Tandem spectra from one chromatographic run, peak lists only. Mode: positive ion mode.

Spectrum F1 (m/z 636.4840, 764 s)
BEGIN PEAKS
• 99.080 (14.8)
• 115.073 (14.6)
• 117.091 (100.0)
• 118.096 (16.8)
• 175.134 (88.9)
• 186.123 (11.7)
• 233.174 (72.8)
• 291.213 (30.1)
• 621.414 (13.1)
• 633.427 (21.4)
END PEAKS

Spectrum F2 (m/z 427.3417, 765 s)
BEGIN PEAKS
• 100.075 (3.9)
• 142.977 (4.5)
• 164.091 (4.5)
• 173.014 (5.2)
• 175.147 (5.4)
• 197.126 (4.1)
• 298.152 (3.9)
• 310.168 (4.3)
• 347.157 (4.2)
• 427.338 (100.0)
END PEAKS

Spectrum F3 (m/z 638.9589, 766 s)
BEGIN PEAKS
• 99.084 (8.6)
• 115.077 (10.3)
• 117.091 (100.0)
• 175.133 (82.5)
• 176.137 (14.0)
• 186.122 (9.0)
• 233.175 (37.1)
• 291.217 (24.0)
• 367.267 (8.6)
• 429.286 (14.9)
END PEAKS

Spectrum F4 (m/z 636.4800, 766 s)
BEGIN PEAKS
• 117.092 (84.8)
• 175.132 (100.0)
• 186.126 (14.9)
• 233.174 (48.8)
• 291.217 (38.4)
• 349.261 (12.8)
• 407.301 (20.4)
• 633.411 (17.2)
• 633.449 (14.6)
• 634.430 (17.7)
END PEAKS

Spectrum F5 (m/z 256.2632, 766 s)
BEGIN PEAKS
• 97.104 (4.4)
• 110.950 (4.4)
• 125.101 (4.7)
• 131.088 (4.2)
• 146.094 (4.9)
• 155.065 (13.0)
• 164.111 (4.0)
• 210.113 (5.5)
• 212.126 (15.8)
• 256.263 (100.0)
END PEAKS

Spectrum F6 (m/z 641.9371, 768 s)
BEGIN PEAKS
• 117.092 (18.7)
• 175.131 (21.1)
• 233.170 (13.7)
• 255.156 (8.1)
• 313.195 (8.2)
• 389.246 (8.7)
• 447.297 (11.3)
• 621.409 (5.8)
• 625.483 (6.1)
• 641.934 (100.0)
END PEAKS

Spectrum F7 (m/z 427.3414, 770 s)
BEGIN PEAKS
• 100.113 (4.5)
• 101.061 (4.7)
• 124.075 (4.3)
• 159.122 (4.2)
• 171.015 (8.4)
• 189.078 (4.0)
• 257.060 (4.3)
• 264.132 (4.2)
• 336.243 (5.0)
• 427.338 (100.0)
END PEAKS

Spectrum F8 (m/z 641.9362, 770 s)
BEGIN PEAKS
• 117.090 (17.5)
• 133.085 (5.7)
• 175.133 (18.0)
• 177.112 (6.6)
• 186.126 (7.9)
• 233.176 (10.8)
• 291.217 (6.0)
• 313.198 (12.3)
• 447.290 (6.1)
• 641.936 (100.0)
END PEAKS

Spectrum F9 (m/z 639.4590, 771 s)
BEGIN PEAKS
• 115.072 (16.9)
• 117.091 (100.0)
• 118.094 (16.3)
• 175.134 (75.1)
• 233.173 (45.1)
• 255.158 (12.0)
• 291.216 (24.9)
• 389.248 (16.2)
• 505.321 (11.9)
• 563.373 (12.6)
END PEAKS

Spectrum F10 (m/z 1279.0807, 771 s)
BEGIN PEAKS
• 343.208 (2.4)
• 554.003 (38.4)
• 555.014 (13.5)
• 555.987 (2.8)
• 598.037 (3.1)
• 642.061 (2.2)
• 683.030 (2.5)
• 1124.602 (2.4)
• 1275.130 (5.0)
• 1279.077 (100.0)
END PEAKS

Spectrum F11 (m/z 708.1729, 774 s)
BEGIN PEAKS
• 223.064 (39.5)
• 225.061 (36.3)
• 299.064 (35.8)
• 301.062 (49.0)
• 355.069 (36.7)
• 356.071 (45.2)
• 357.070 (100.0)
• 358.070 (59.6)
• 361.027 (49.1)
• 708.174 (78.8)
END PEAKS

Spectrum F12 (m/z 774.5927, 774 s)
BEGIN PEAKS
• 133.085 (34.4)
• 223.064 (59.4)
• 285.005 (28.4)
• 299.062 (32.6)
• 355.069 (100.0)
• 356.068 (41.7)
• 359.027 (58.2)
• 371.103 (40.4)
• 429.089 (35.8)
• 774.594 (27.4)
END PEAKS

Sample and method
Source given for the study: Colostethus panamansis
Acquired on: maXis
Study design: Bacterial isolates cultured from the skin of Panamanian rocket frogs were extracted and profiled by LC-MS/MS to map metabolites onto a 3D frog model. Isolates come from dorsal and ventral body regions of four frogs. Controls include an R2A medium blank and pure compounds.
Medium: R2A broth
Extract: ethyl acetate
Setting: dorsal skin
Title: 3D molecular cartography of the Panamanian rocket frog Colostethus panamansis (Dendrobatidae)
